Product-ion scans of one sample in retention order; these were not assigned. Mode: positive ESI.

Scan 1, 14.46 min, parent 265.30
[91.0521, 48]; [91.0548, 52]; [105.0676, 100]; [107.0847, 64]; [117.0668, 59]; [119.0850, 81]; [121.0634, 49]; [129.0663, 55]; [131.0837, 57]; [135.0757, 47]; [143.0816, 65]; [143.0849, 49]; [145.1005, 49]; [147.0790, 64]; [149.0915, 50]; [155.0834, 50]; [157.0969, 51]; [157.1004, 71]; [159.0774, 63]; [161.0917, 61]; [165.0681, 49]; [173.0906, 51]; [173.0943, 72]; [175.0725, 47]; [177.0882, 53]; [199.1115, 55]; [260.1606, 51]; [260.1674, 52].

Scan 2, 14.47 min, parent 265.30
[105.0691, 100]; [119.0835, 56]; [121.0634, 59]; [129.0679, 49]; [131.0821, 48]; [131.0853, 48]; [135.0790, 53]; [142.0741, 51]; [143.0816, 61]; [143.0866, 67]; [145.0971, 53]; [147.0773, 57]; [155.0834, 50]; [157.0969, 63]; [157.1022, 56]; [159.0774, 48]; [159.0809, 94]; [159.1128, 50]; [169.1003, 55]; [171.1162, 48]; [199.1076, 45]; [213.0929, 58]; [242.1028, 68]; [242.1071, 64]; [257.1194, 56]; [257.1284, 67]; [260.1583, 57]; [260.1651, 54].

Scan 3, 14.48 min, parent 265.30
[81.0684, 36]; [91.0521, 40]; [105.0676, 63]; [107.0818, 48]; [119.0835, 48]; [121.0618, 36]; [128.0618, 36]; [129.0663, 39]; [129.0695, 43]; [135.0774, 41]; [143.0833, 53]; [147.0790, 40]; [157.1004, 49]; [159.0774, 44]; [159.1128, 40]; [161.0935, 38]; [163.0720, 38]; [203.1073, 44]; [228.0847, 64]; [228.0889, 53]; [229.0929, 55]; [229.0972, 44]; [242.1028, 92]; [242.1093, 64]; [257.1216, 81]; [257.1284, 100]; [260.1606, 59]; [260.1651, 53].

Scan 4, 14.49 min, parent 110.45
[51.0215, 14]; [53.0376, 5]; [53.0396, 6]; [53.9380, 5]; [55.0532, 8]; [55.9337, 96]; [56.9409, 18]; [57.9336, 21]; [58.0641, 100]; [59.0718, 32]; [59.9295, 10]; [59.9317, 4]; [60.9862, 6]; [62.9277, 7]; [65.0365, 9]; [67.0524, 5]; [67.9348, 7]; [70.0641, 6]; [71.9272, 7]; [72.9368, 51]; [77.0370, 28]; [79.0536, 8]; [79.9410, 4]; [80.0478, 10]; [81.9366, 74]; [91.0521, 9]; [95.0455, 4]; [103.0527, 5].

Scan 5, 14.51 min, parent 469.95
[98.0582, 61]; [124.0754, 44]; [192.0963, 93]; [192.1002, 86]; [192.1060, 64]; [233.1287, 42]; [277.1543, 48]; [360.1858, 48]; [360.1938, 44]; [362.2029, 53]; [362.2109, 42]; [433.1532, 45]; [435.1482, 41]; [435.2126, 44]; [437.1830, 41]; [437.1977, 50]; [440.1498, 41]; [444.1942, 41]; [445.1711, 44]; [445.2126, 40]; [445.2245, 45]; [445.2422, 100]; [445.2511, 73]; [446.1877, 42]; [446.2411, 56]; [447.1847, 43]; [454.1736, 49]; [467.2330, 42].

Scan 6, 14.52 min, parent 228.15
[55.0531, 37]; [79.0523, 39]; [91.0534, 76]; [93.0686, 60]; [105.0676, 100]; [105.0734, 44]; [107.0817, 38]; [107.0846, 41]; [115.0522, 41]; [117.0668, 45]; [119.0835, 64]; [121.0618, 41]; [128.0554, 81]; [128.0586, 78]; [129.0678, 52]; [131.0837, 57]; [133.0973, 42]; [135.0790, 49]; [143.0849, 47]; [159.0774, 39]; [159.0809, 41]; [161.0934, 40]; [170.1021, 38]; [192.1702, 59]; [192.1741, 62]; [210.1804, 82]; [210.1845, 99]; [221.1645, 38].

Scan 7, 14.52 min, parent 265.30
[105.0676, 51]; [109.0622, 40]; [119.0819, 56]; [119.0850, 40]; [129.0678, 36]; [131.0821, 34]; [131.0853, 38]; [133.0989, 34]; [135.0790, 38]; [143.0832, 50]; [145.1004, 36]; [157.0986, 43]; [157.1021, 43]; [159.0774, 44]; [159.0809, 35]; [173.0924, 42]; [175.1059, 34]; [185.0942, 37]; [212.1041, 33]; [227.0765, 33]; [228.0867, 58]; [228.0931, 39]; [229.0907, 38]; [229.0950, 34]; [242.0983, 65]; [242.1049, 100]; [257.1283, 93]; [262.0843, 36].

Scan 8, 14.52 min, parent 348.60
[86.0601, 63]; [107.0832, 77]; [109.0637, 63]; [119.0835, 63]; [121.1004, 65]; [135.0790, 73]; [147.0789, 70]; [157.0969, 77]; [159.0791, 68]; [161.0934, 61]; [171.1107, 61]; [173.0942, 100]; [175.0743, 64]; [175.1115, 66]; [185.0904, 57]; [189.0883, 59]; [191.0703, 63]; [199.1095, 62]; [201.0914, 60]; [211.1116, 66]; [215.1018, 59]; [227.1040, 58]; [227.1082, 58]; [243.0998, 59]; [257.1148, 59]; [331.1517, 59]; [335.1414, 59]; [335.1517, 65].

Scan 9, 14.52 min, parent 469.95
[86.0588, 39]; [192.1002, 100]; [277.1543, 50]; [435.1833, 45]; [436.1914, 39]; [437.1712, 39]; [437.1771, 40]; [437.1859, 43]; [439.1372, 38]; [439.1754, 39]; [439.1902, 52]; [440.1793, 46]; [441.1990, 40]; [443.1740, 43]; [444.2415, 38]; [445.2008, 39]; [445.2067, 38]; [445.2304, 68]; [445.2422, 100]; [446.2411, 44]; [451.2134, 47]; [454.2394, 41]; [455.1884, 43]; [457.1914, 38]; [460.1650, 39]; [461.1684, 39]; [461.2227, 38]; [461.2287, 41].

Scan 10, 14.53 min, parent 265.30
[105.0676, 90]; [107.0846, 94]; [109.0637, 74]; [119.0819, 100]; [121.0618, 52]; [128.0602, 52]; [129.0678, 82]; [131.0853, 59]; [133.0973, 87]; [133.1005, 58]; [135.0790, 58]; [141.0668, 50]; [143.0849, 76]; [145.1021, 63]; [147.0772, 49]; [155.0851, 50]; [157.0986, 64]; [159.0791, 56]; [159.1163, 53]; [161.0952, 55]; [171.0794, 52]; [173.0924, 52]; [173.0979, 67]; [185.0942, 54]; [242.1049, 83]; [257.1215, 57]; [257.1283, 70]; [260.1605, 66].

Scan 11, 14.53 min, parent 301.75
[81.0330, 41]; [98.0582, 58]; [98.0623, 39]; [105.0661, 39]; [105.0690, 36]; [107.0832, 35]; [109.0622, 44]; [119.0835, 47]; [119.0865, 31]; [121.0602, 40]; [123.0798, 44]; [131.0836, 42]; [133.1022, 32]; [135.0790, 34]; [143.0832, 48]; [147.0772, 39]; [157.0986, 43]; [159.0791, 46]; [159.1145, 33]; [161.0934, 53]; [166.0851, 100]; [166.0887, 72]; [173.0997, 34]; [187.1109, 43]; [199.1055, 32]; [199.1095, 33]; [199.1134, 34]; [213.0907, 32].

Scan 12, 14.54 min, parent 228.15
[55.0521, 39]; [77.0357, 34]; [79.0535, 55]; [91.0521, 89]; [93.0685, 55]; [105.0676, 100]; [115.0522, 62]; [117.0683, 48]; [119.0835, 85]; [121.0633, 50]; [128.0570, 55]; [128.0618, 65]; [129.0678, 57]; [131.0836, 63]; [133.0989, 36]; [141.0685, 44]; [142.0757, 36]; [143.0832, 59]; [145.0987, 49]; [147.0755, 38]; [147.0823, 36]; [159.0773, 35]; [159.1145, 34]; [161.0952, 37]; [163.0738, 37]; [210.1845, 37]; [221.1582, 34]; [221.1624, 38].

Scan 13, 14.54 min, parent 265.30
[105.0690, 84]; [107.0832, 49]; [109.0607, 45]; [109.0637, 50]; [117.0683, 57]; [119.0835, 79]; [123.0782, 50]; [128.0618, 52]; [131.0820, 69]; [131.0853, 81]; [135.0773, 48]; [141.0668, 49]; [143.0832, 100]; [145.1004, 55]; [147.0806, 55]; [155.0833, 47]; [155.0868, 53]; [157.0986, 58]; [157.1021, 47]; [159.1128, 49]; [161.0952, 78]; [169.1002, 46]; [171.1198, 55]; [173.0979, 46]; [185.0961, 53]; [199.1115, 45]; [213.0907, 48]; [213.1297, 55].

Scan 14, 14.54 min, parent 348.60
[86.0574, 62]; [105.0676, 64]; [107.0846, 60]; [109.0622, 68]; [119.0835, 69]; [123.0782, 80]; [131.0820, 62]; [135.0757, 64]; [143.0815, 58]; [147.0755, 69]; [147.0806, 100]; [151.0762, 76]; [159.0773, 68]; [161.0934, 84]; [163.0756, 81]; [173.0924, 60]; [179.1191, 59]; [185.0923, 74]; [187.1109, 64]; [189.0883, 61]; [201.0874, 72]; [215.1039, 65]; [223.1083, 60]; [225.1259, 63]; [257.1193, 66]; [332.1948, 64]; [332.1999, 60]; [334.1757, 64].

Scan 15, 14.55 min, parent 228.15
[55.0532, 45]; [67.0547, 45]; [77.0370, 53]; [79.0523, 51]; [91.0521, 68]; [91.0548, 77]; [93.0686, 54]; [105.0691, 100]; [107.0832, 51]; [109.0622, 42]; [115.0523, 66]; [117.0683, 57]; [119.0820, 75]; [119.0851, 78]; [121.0618, 47]; [121.0649, 46]; [128.0587, 65]; [128.0618, 60]; [129.0647, 46]; [129.0695, 61]; [131.0837, 60]; [141.0685, 65]; [142.0758, 44]; [145.0988, 59]; [145.1022, 48]; [147.0773, 48]; [159.0774, 54]; [159.0810, 48].

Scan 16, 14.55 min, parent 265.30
[105.0676, 92]; [105.0705, 64]; [119.0835, 77]; [121.0618, 73]; [129.0679, 57]; [131.0837, 77]; [133.0974, 52]; [135.0774, 49]; [141.0685, 64]; [142.0758, 50]; [143.0816, 66]; [145.1005, 84]; [147.0807, 63]; [157.0987, 65]; [157.1022, 57]; [159.0774, 64]; [159.1146, 51]; [161.0917, 72]; [161.0970, 48]; [169.1003, 48]; [171.0795, 51]; [173.0906, 48]; [173.0943, 100]; [173.0980, 49]; [185.0943, 69]; [187.0725, 57]; [199.1155, 51]; [263.2061, 55].

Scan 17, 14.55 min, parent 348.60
[83.0472, 58]; [105.0691, 72]; [109.0622, 100]; [119.0866, 66]; [121.0603, 58]; [131.0821, 58]; [135.0807, 68]; [137.0573, 58]; [145.1005, 59]; [147.0773, 58]; [149.0932, 74]; [151.0762, 70]; [159.0774, 69]; [161.0953, 65]; [171.1126, 73]; [173.0943, 73]; [175.0763, 67]; [179.1210, 68]; [183.1132, 66]; [185.0943, 58]; [187.0725, 59]; [187.1071, 73]; [199.1096, 58]; [203.1073, 69]; [213.0929, 63]; [227.1083, 91]; [269.1151, 58]; [329.1443, 68].

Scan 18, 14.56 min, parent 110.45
[51.0215, 8]; [53.0366, 9]; [53.9370, 6]; [55.0532, 13]; [55.9337, 81]; [56.9420, 15]; [57.9336, 17]; [58.0641, 100]; [59.0708, 22]; [59.0729, 23]; [59.9295, 6]; [60.9862, 5]; [62.9288, 6]; [65.0376, 10]; [67.0536, 11]; [67.9348, 5]; [70.0641, 5]; [71.9284, 6]; [72.9368, 42]; [77.0357, 13]; [77.0382, 19]; [79.0523, 9]; [79.0561, 6]; [79.9410, 5]; [80.0490, 7]; [81.9366, 72]; [91.0521, 13]; [91.0548, 9].

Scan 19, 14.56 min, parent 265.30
[93.0699, 62]; [105.0648, 58]; [105.0691, 100]; [107.0832, 65]; [107.0861, 61]; [117.0683, 50]; [119.0820, 66]; [119.0851, 77]; [121.0634, 57]; [129.0663, 55]; [131.0821, 52]; [131.0853, 87]; [138.0914, 54]; [143.0816, 54]; [143.0850, 65]; [145.0988, 64]; [147.0773, 54]; [157.0987, 75]; [159.0792, 71]; [161.0953, 75]; [169.0984, 66]; [171.0740, 56]; [171.1126, 50]; [173.0961, 71]; [185.1000, 54]; [256.0130, 54]; [258.0093, 60]; [263.2129, 53].

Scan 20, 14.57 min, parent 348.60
[86.0575, 68]; [86.0601, 80]; [105.0691, 61]; [109.0622, 91]; [119.0851, 60]; [124.0755, 57]; [135.0774, 100]; [143.0850, 68]; [145.0988, 58]; [147.0790, 60]; [149.0966, 57]; [151.0762, 56]; [159.0792, 65]; [159.0827, 70]; [169.0948, 69]; [173.0980, 81]; [177.0919, 70]; [185.0943, 57]; [189.0864, 59]; [199.1076, 70]; [203.1053, 66]; [215.1060, 83]; [223.1084, 60]; [225.1239, 59]; [227.1041, 63]; [229.1248, 62]; [245.1267, 57]; [329.1443, 57].

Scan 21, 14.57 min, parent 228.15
[55.0531, 42]; [77.0369, 50]; [79.0523, 52]; [91.0534, 100]; [93.0699, 49]; [105.0704, 97]; [107.0846, 43]; [115.0507, 42]; [117.0667, 42]; [117.0698, 44]; [119.0834, 63]; [121.0618, 42]; [128.0618, 54]; [129.0662, 52]; [129.0694, 50]; [131.0836, 50]; [131.0868, 43]; [133.1005, 45]; [135.0789, 44]; [142.0774, 45]; [143.0832, 41]; [145.0953, 41]; [145.0987, 45]; [147.0789, 43]; [156.0849, 37]; [157.1003, 38]; [159.0791, 40]; [161.0952, 41].

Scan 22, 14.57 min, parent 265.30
[91.0507, 55]; [105.0647, 76]; [105.0676, 90]; [119.0834, 93]; [121.0633, 59]; [129.0646, 56]; [129.0678, 66]; [131.0836, 73]; [135.0773, 56]; [138.0880, 80]; [138.0913, 66]; [143.0798, 64]; [143.0849, 97]; [145.1021, 71]; [147.0772, 62]; [157.0986, 67]; [159.0791, 73]; [159.1163, 65]; [161.0916, 59]; [161.0952, 61]; [171.1143, 58]; [173.0942, 100]; [173.0979, 57]; [187.1108, 62]; [256.0196, 94]; [258.0114, 69]; [263.2082, 57]; [263.2127, 78].

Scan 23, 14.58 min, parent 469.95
[86.0574, 70]; [88.0181, 44]; [88.0207, 100]; [88.0234, 44]; [150.0890, 50]; [177.0675, 47]; [235.1414, 44]; [235.1457, 51]; [261.1555, 45]; [433.1852, 60]; [433.1940, 51]; [434.2290, 45]; [435.1949, 50]; [436.1649, 53]; [436.9481, 97]; [436.9539, 72]; [437.1653, 47]; [437.1711, 45]; [442.1637, 46]; [442.1844, 48]; [443.1798, 49]; [446.2084, 45]; [447.1727, 49]; [449.1491, 49]; [449.1550, 48]; [452.2010, 53]; [454.1525, 52]; [465.2170, 53].

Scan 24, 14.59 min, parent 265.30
[69.0314, 40]; [79.0535, 37]; [105.0676, 56]; [105.0704, 54]; [107.0846, 35]; [109.0636, 37]; [119.0834, 53]; [119.0880, 37]; [129.0678, 49]; [131.0852, 60]; [133.1021, 34]; [135.0789, 40]; [138.0913, 100]; [145.0970, 39]; [145.1004, 35]; [147.0772, 46]; [149.0948, 37]; [155.0833, 35]; [157.1021, 46]; [159.0791, 57]; [159.1163, 35]; [161.0916, 35]; [223.1418, 40]; [256.0106, 59]; [256.0151, 72]; [258.0069, 38]; [258.0137, 44]; [258.0182, 50].

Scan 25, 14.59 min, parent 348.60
[86.0574, 63]; [86.0600, 78]; [109.0651, 68]; [119.0834, 55]; [123.0782, 64]; [135.0789, 59]; [147.0789, 61]; [149.0931, 55]; [157.1003, 67]; [159.0773, 72]; [161.0898, 55]; [161.0970, 57]; [173.0942, 71]; [175.0743, 59]; [189.0902, 67]; [195.1142, 56]; [199.1154, 54]; [201.0874, 56]; [201.0914, 75]; [215.1059, 64]; [215.1100, 65]; [217.1202, 56]; [227.1018, 57]; [241.1228, 59]; [331.1516, 77]; [331.1618, 100]; [332.1589, 57]; [338.1680, 64].

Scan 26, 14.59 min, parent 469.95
[86.0587, 30]; [88.0194, 65]; [88.0234, 37]; [98.0609, 23]; [124.0770, 24]; [150.0907, 33]; [177.0675, 60]; [179.1153, 22]; [192.1021, 24]; [235.1414, 27]; [434.1530, 23]; [436.9451, 80]; [436.9539, 100]; [436.9657, 48]; [439.1194, 23]; [439.2195, 24]; [441.1458, 23]; [441.1900, 22]; [444.1793, 24]; [445.1592, 22]; [447.2588, 30]; [449.1312, 26]; [449.1372, 27]; [451.1656, 23]; [454.1884, 22]; [462.1879, 25]; [462.1970, 22]; [462.2181, 23].

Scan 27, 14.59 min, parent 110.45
[51.0225, 9]; [53.0376, 9]; [55.0511, 7]; [55.0531, 13]; [55.9337, 94]; [56.9399, 15]; [56.9420, 18]; [57.9336, 26]; [58.0640, 100]; [59.0707, 28]; [59.9273, 6]; [59.9295, 8]; [60.9839, 6]; [62.9276, 11]; [65.0376, 14]; [67.0513, 8]; [67.0536, 7]; [67.9347, 6]; [70.0629, 6]; [70.0653, 5]; [71.9271, 9]; [72.9367, 48]; [77.0369, 24]; [79.0523, 8]; [79.0548, 7]; [80.0477, 8]; [81.9366, 73]; [91.0534, 14].

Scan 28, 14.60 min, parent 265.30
[69.0326, 48]; [91.0521, 56]; [105.0676, 66]; [115.0507, 47]; [119.0835, 65]; [129.0662, 78]; [129.0694, 54]; [131.0821, 70]; [135.0790, 61]; [138.0880, 100]; [143.0799, 51]; [143.0832, 67]; [145.0970, 60]; [149.0932, 58]; [155.0851, 54]; [157.0951, 64]; [157.1004, 53]; [159.0791, 73]; [165.0698, 53]; [169.0966, 51]; [169.1020, 46]; [173.0942, 68]; [174.0690, 59]; [185.0942, 46]; [223.1419, 55]; [256.0107, 65]; [256.0151, 74]; [258.0092, 97].

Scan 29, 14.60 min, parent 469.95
[86.0562, 14]; [86.0614, 19]; [88.0194, 75]; [150.0908, 18]; [177.0638, 64]; [179.1191, 15]; [235.1372, 22]; [235.1415, 19]; [345.9705, 18]; [435.1833, 14]; [436.9482, 100]; [436.9540, 95]; [438.9489, 25]; [438.9548, 13]; [439.1754, 21]; [444.1675, 15]; [445.1711, 14]; [445.2333, 15]; [447.2025, 14]; [447.2559, 17]; [447.2619, 15]; [449.1194, 23]; [449.1284, 29]; [449.1432, 18]; [449.1641, 15]; [449.1790, 16]; [459.1657, 15]; [467.1571, 14].

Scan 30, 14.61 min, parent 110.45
[51.0215, 8]; [53.0376, 9]; [53.0396, 7]; [53.9380, 5]; [55.0531, 10]; [55.9337, 93]; [56.9409, 19]; [57.9336, 26]; [58.0640, 100]; [59.0707, 31]; [59.0729, 25]; [59.9295, 8]; [59.9317, 7]; [60.9839, 6]; [60.9861, 6]; [62.9276, 11]; [65.0376, 11]; [67.0524, 7]; [70.0629, 5]; [71.9283, 7]; [72.9355, 43]; [77.0382, 18]; [79.0523, 8]; [80.0477, 7]; [81.9366, 82]; [91.0521, 13]; [91.0548, 11]; [105.0690, 6].

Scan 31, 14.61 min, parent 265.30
[91.0534, 59]; [105.0676, 86]; [107.0817, 53]; [117.0683, 52]; [119.0835, 70]; [121.0618, 53]; [128.0602, 57]; [129.0678, 61]; [131.0837, 64]; [133.1005, 54]; [138.0880, 100]; [143.0849, 74]; [145.0987, 63]; [147.0772, 51]; [155.0833, 80]; [157.0969, 79]; [159.0809, 66]; [161.0934, 53]; [171.0813, 54]; [173.0924, 61]; [173.0961, 66]; [185.0961, 61]; [203.1072, 60]; [223.1356, 52]; [241.1338, 59]; [256.0129, 63]; [256.0174, 51]; [259.0996, 51].

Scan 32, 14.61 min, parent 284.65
[86.0575, 27]; [105.0676, 28]; [105.0705, 25]; [107.0832, 22]; [109.0637, 25]; [114.0530, 37]; [119.0835, 37]; [123.0766, 21]; [129.0662, 18]; [131.0837, 24]; [132.0627, 98]; [132.0676, 100]; [132.0724, 20]; [135.0773, 20]; [143.0832, 25]; [145.0615, 20]; [145.1004, 26]; [147.0806, 22]; [155.0833, 18]; [157.1004, 29]; [159.0791, 19]; [160.0598, 78]; [161.0578, 20]; [161.0952, 20]; [173.0979, 20]; [175.1096, 22]; [203.1052, 23]; [233.1179, 18].

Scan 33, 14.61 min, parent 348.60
[86.0575, 56]; [105.0676, 60]; [109.0607, 79]; [119.0835, 64]; [121.0602, 70]; [123.0782, 56]; [125.0563, 54]; [135.0757, 71]; [137.0572, 55]; [143.0799, 65]; [147.0789, 60]; [157.1004, 73]; [159.0774, 62]; [161.0934, 85]; [163.0702, 67]; [173.0942, 74]; [185.0923, 55]; [189.0883, 62]; [201.0874, 54]; [215.1039, 100]; [245.1156, 67]; [259.1448, 65]; [329.1467, 57]; [331.1517, 60]; [331.1619, 93]; [331.1696, 77]; [332.1769, 78]; [333.1320, 55].

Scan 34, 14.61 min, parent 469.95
[86.0575, 10]; [88.0194, 67]; [124.0739, 9]; [150.0908, 8]; [177.0657, 55]; [179.1116, 9]; [192.1021, 8]; [235.1372, 9]; [235.1415, 8]; [235.1458, 8]; [317.9727, 11]; [345.9652, 15]; [345.9731, 13]; [384.1847, 8]; [436.9364, 17]; [436.9482, 87]; [436.9540, 100]; [437.9641, 9]; [438.9431, 20]; [438.9519, 12]; [445.2393, 11]; [447.1698, 8]; [447.2559, 10]; [447.2619, 8]; [449.1224, 24]; [449.1373, 18]; [449.1492, 10]; [451.2164, 10].

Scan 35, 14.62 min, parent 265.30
[91.0535, 56]; [93.0686, 57]; [105.0676, 72]; [105.0705, 74]; [117.0699, 58]; [119.0835, 79]; [119.0866, 83]; [129.0663, 64]; [131.0821, 74]; [131.0853, 56]; [133.0990, 64]; [135.0774, 65]; [138.0881, 74]; [142.0741, 61]; [143.0816, 100]; [145.0988, 81]; [147.0790, 64]; [157.0952, 65]; [157.0987, 74]; [159.0757, 71]; [159.0792, 59]; [161.0935, 68]; [173.0925, 59]; [173.0961, 66]; [198.0867, 56]; [215.1060, 57]; [241.1317, 65]; [259.0997, 62].

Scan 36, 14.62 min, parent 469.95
[86.0549, 7]; [88.0208, 73]; [177.0658, 53]; [177.0751, 13]; [179.1154, 9]; [345.9628, 6]; [345.9733, 13]; [375.1333, 7]; [435.1601, 7]; [435.1748, 7]; [436.9484, 83]; [436.9543, 100]; [437.9526, 9]; [437.9673, 8]; [438.9403, 8]; [438.9492, 15]; [442.1020, 7]; [443.1565, 7]; [445.2365, 9]; [445.2425, 7]; [447.2680, 8]; [449.1197, 22]; [449.1256, 19]; [449.1346, 16]; [449.1851, 7]; [450.1199, 7]; [451.1272, 7]; [460.2375, 7].

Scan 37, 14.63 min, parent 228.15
[57.0692, 4]; [69.0070, 6]; [79.0536, 4]; [86.0341, 14]; [91.0521, 9]; [93.0672, 4]; [97.0391, 8]; [105.0691, 9]; [107.0847, 4]; [109.0637, 5]; [114.0651, 13]; [115.0523, 4]; [117.0699, 4]; [119.0835, 7]; [121.0618, 4]; [121.0665, 3]; [128.0587, 6]; [128.0634, 4]; [129.0663, 5]; [131.0837, 5]; [133.0990, 4]; [142.0741, 4]; [143.0833, 4]; [147.0790, 4]; [156.0868, 100]; [157.0882, 4]; [157.0934, 5]; [212.1492, 4].

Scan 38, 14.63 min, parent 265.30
[91.0521, 64]; [105.0676, 71]; [105.0720, 67]; [115.0553, 58]; [119.0835, 72]; [119.0866, 58]; [121.0603, 58]; [128.0603, 58]; [129.0679, 65]; [129.0743, 58]; [131.0853, 61]; [142.0741, 55]; [143.0850, 80]; [145.0667, 57]; [145.1005, 74]; [157.0987, 69]; [159.0774, 60]; [159.0810, 69]; [159.1129, 77]; [161.0953, 68]; [171.0814, 73]; [171.0869, 100]; [173.0925, 70]; [173.0980, 61]; [175.1097, 58]; [185.0924, 58]; [203.1053, 55]; [259.0952, 59].

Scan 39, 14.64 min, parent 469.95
[88.0208, 65]; [88.0234, 37]; [112.0751, 9]; [177.0658, 33]; [179.1135, 10]; [179.1173, 11]; [229.1312, 10]; [345.9654, 9]; [345.9733, 12]; [345.9811, 9]; [436.9513, 100]; [437.9526, 8]; [438.1848, 8]; [438.9403, 9]; [438.9462, 13]; [438.9521, 16]; [438.9580, 9]; [445.1980, 8]; [445.2365, 13]; [445.2425, 12]; [445.2484, 11]; [449.1137, 13]; [449.1227, 16]; [449.1286, 16]; [449.1346, 14]; [449.1405, 12]; [449.1851, 8]; [467.1938, 12].

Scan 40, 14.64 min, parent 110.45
[51.0215, 8]; [53.0376, 7]; [53.0396, 6]; [55.0542, 6]; [55.9337, 100]; [56.9409, 17]; [57.9325, 18]; [57.9347, 18]; [58.0641, 87]; [59.0718, 27]; [59.9295, 9]; [59.9317, 4]; [60.9851, 5]; [62.9265, 9]; [65.0365, 12]; [65.0399, 7]; [67.0536, 6]; [67.9325, 6]; [70.0629, 8]; [71.9284, 6]; [72.9356, 36]; [77.0370, 19]; [79.0523, 5]; [79.0548, 5]; [79.9410, 4]; [80.0478, 8]; [81.9366, 68]; [91.0535, 13].

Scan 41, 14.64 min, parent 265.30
[91.0521, 56]; [105.0691, 63]; [119.0805, 54]; [119.0835, 53]; [121.0618, 48]; [129.0679, 58]; [131.0837, 68]; [133.0990, 51]; [135.0807, 52]; [137.0573, 47]; [141.0669, 48]; [142.0758, 78]; [143.0799, 67]; [143.0850, 61]; [145.0988, 59]; [157.0969, 61]; [159.0792, 62]; [159.1146, 47]; [169.0984, 48]; [169.1021, 55]; [171.0832, 81]; [171.0869, 100]; [173.0906, 65]; [173.0961, 61]; [175.1078, 48]; [183.0752, 49]; [185.0943, 61]; [187.1109, 48].

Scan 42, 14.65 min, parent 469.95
[86.0588, 10]; [88.0195, 61]; [88.0261, 12]; [177.0639, 24]; [177.0714, 11]; [179.1135, 14]; [179.1192, 11]; [205.1371, 12]; [231.1480, 10]; [317.9653, 11]; [317.9728, 9]; [345.9680, 11]; [345.9732, 13]; [345.9784, 11]; [435.1601, 11]; [436.9542, 100]; [436.9689, 26]; [438.9432, 16]; [438.9550, 16]; [445.2424, 14]; [445.2483, 13]; [446.2472, 10]; [449.1196, 10]; [449.1285, 12]; [449.1345, 17]; [457.1676, 10]; [465.1568, 9]; [467.1907, 12].

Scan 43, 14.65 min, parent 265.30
[93.0713, 48]; [105.0662, 53]; [105.0691, 51]; [109.0652, 43]; [119.0820, 72]; [119.0851, 72]; [121.0618, 53]; [121.0649, 44]; [128.0602, 49]; [129.0663, 44]; [131.0821, 53]; [131.0869, 43]; [135.0774, 47]; [143.0816, 56]; [143.0866, 52]; [145.0988, 66]; [145.1022, 62]; [147.0790, 52]; [157.0969, 67]; [159.0792, 46]; [159.0827, 51]; [161.0935, 47]; [171.0850, 100]; [173.0943, 58]; [175.1097, 50]; [185.0962, 43]; [187.1071, 47]; [189.0884, 47].

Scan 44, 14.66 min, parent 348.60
[86.0588, 60]; [105.0676, 52]; [107.0847, 58]; [119.0835, 69]; [123.0767, 51]; [127.0392, 77]; [133.1006, 57]; [135.0790, 53]; [145.1005, 51]; [147.0773, 53]; [152.0701, 60]; [159.0774, 84]; [171.1162, 62]; [173.0943, 74]; [180.0617, 100]; [180.0674, 72]; [189.0884, 59]; [201.0875, 56]; [201.0915, 69]; [211.1117, 54]; [215.1060, 58]; [229.1163, 51]; [259.1336, 51]; [269.1174, 54]; [343.1458, 53]; [345.1877, 69]; [345.1981, 56]; [346.1665, 54].

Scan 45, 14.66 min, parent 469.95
[86.0588, 13]; [88.0195, 60]; [112.0736, 17]; [177.0639, 15]; [179.1135, 15]; [179.1173, 17]; [345.9680, 13]; [345.9758, 15]; [434.2293, 14]; [435.1718, 20]; [436.9542, 100]; [438.9491, 18]; [438.9550, 16]; [439.1462, 20]; [441.1815, 13]; [444.2121, 15]; [445.1447, 16]; [445.2217, 13]; [445.2394, 15]; [449.1285, 14]; [449.1375, 15]; [449.1702, 13]; [450.1705, 14]; [451.1898, 13]; [459.2592, 14]; [460.1622, 14]; [463.1998, 13]; [467.1543, 15].

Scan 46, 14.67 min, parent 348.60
[86.0601, 69]; [105.0691, 86]; [109.0622, 100]; [121.0618, 73]; [125.0563, 71]; [127.0376, 92]; [135.0774, 78]; [137.0573, 68]; [149.0949, 67]; [157.0987, 74]; [159.0774, 70]; [159.0809, 87]; [161.0935, 69]; [177.0882, 70]; [179.1135, 78]; [180.0598, 76]; [180.0655, 95]; [181.0974, 78]; [185.0942, 71]; [189.0883, 83]; [197.0921, 79]; [199.1076, 80]; [211.1096, 79]; [213.0908, 76]; [215.1019, 68]; [227.1019, 80]; [263.1377, 70]; [345.1746, 70].

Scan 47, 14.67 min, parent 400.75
[83.0459, 54]; [83.0485, 50]; [86.0953, 100]; [109.0637, 67]; [125.0563, 51]; [135.0757, 48]; [147.0790, 54]; [151.0710, 53]; [175.0744, 64]; [177.0863, 56]; [189.0883, 50]; [203.0672, 48]; [227.0871, 78]; [227.1040, 48]; [372.1969, 88]; [372.2104, 64]; [373.1726, 47]; [375.1414, 50]; [377.1344, 47]; [377.1590, 68]; [377.1672, 83]; [377.1808, 47]; [386.1685, 48]; [387.1320, 48]; [387.1430, 52]; [388.1796, 47]; [389.1566, 46]; [391.1643, 47].

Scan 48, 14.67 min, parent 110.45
[51.0215, 7]; [51.0235, 8]; [53.0376, 9]; [55.0532, 8]; [55.9337, 87]; [56.9409, 20]; [57.9336, 25]; [58.0651, 100]; [59.0675, 6]; [59.0718, 32]; [59.0740, 22]; [59.9284, 8]; [59.9306, 6]; [60.9851, 8]; [62.9288, 7]; [65.0365, 9]; [67.0536, 5]; [67.9336, 5]; [70.0653, 5]; [71.9283, 7]; [72.9356, 46]; [77.0369, 18]; [79.0523, 7]; [79.0561, 5]; [80.0490, 8]; [81.9366, 82]; [91.0535, 14]; [105.0691, 6].

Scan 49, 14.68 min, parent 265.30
[55.0167, 57]; [81.0697, 55]; [91.0521, 57]; [105.0662, 89]; [105.0691, 78]; [119.0835, 100]; [121.0649, 59]; [129.0647, 56]; [129.0679, 86]; [129.0710, 57]; [131.0821, 72]; [131.0869, 71]; [133.0973, 59]; [135.0790, 64]; [143.0833, 96]; [145.1005, 71]; [155.0851, 72]; [157.0969, 60]; [157.1004, 77]; [157.1039, 60]; [159.1164, 55]; [169.0966, 66]; [171.0777, 54]; [171.0813, 93]; [171.0850, 79]; [171.1181, 56]; [173.0906, 66]; [173.0980, 61].

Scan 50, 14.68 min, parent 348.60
[83.0472, 63]; [86.0588, 71]; [86.0953, 100]; [109.0622, 91]; [119.0835, 76]; [121.0649, 75]; [131.0837, 60]; [135.0774, 62]; [137.0605, 60]; [147.0807, 76]; [159.0792, 92]; [161.0935, 75]; [163.0738, 72]; [173.0924, 93]; [175.0744, 71]; [179.1116, 72]; [180.0655, 85]; [180.0692, 64]; [183.1151, 65]; [185.0942, 66]; [189.0883, 72]; [215.1039, 87]; [227.0871, 91]; [227.0914, 84]; [227.0977, 69]; [249.1278, 61]; [333.1423, 66]; [345.1694, 78].

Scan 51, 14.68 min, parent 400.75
[83.0485, 42]; [86.0588, 50]; [86.0965, 97]; [121.0634, 33]; [123.0798, 45]; [137.0573, 38]; [147.0807, 38]; [157.1022, 34]; [173.0943, 34]; [175.0725, 41]; [199.1115, 38]; [227.0871, 52]; [227.0914, 66]; [227.1019, 46]; [372.1834, 43]; [372.1969, 83]; [372.2050, 100]; [372.2186, 44]; [374.1713, 33]; [375.1495, 44]; [377.1562, 43]; [377.1617, 42]; [377.1699, 37]; [377.1754, 32]; [382.1594, 34]; [391.1365, 33]; [393.1548, 39]; [395.1505, 33].

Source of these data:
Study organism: Water
Preparation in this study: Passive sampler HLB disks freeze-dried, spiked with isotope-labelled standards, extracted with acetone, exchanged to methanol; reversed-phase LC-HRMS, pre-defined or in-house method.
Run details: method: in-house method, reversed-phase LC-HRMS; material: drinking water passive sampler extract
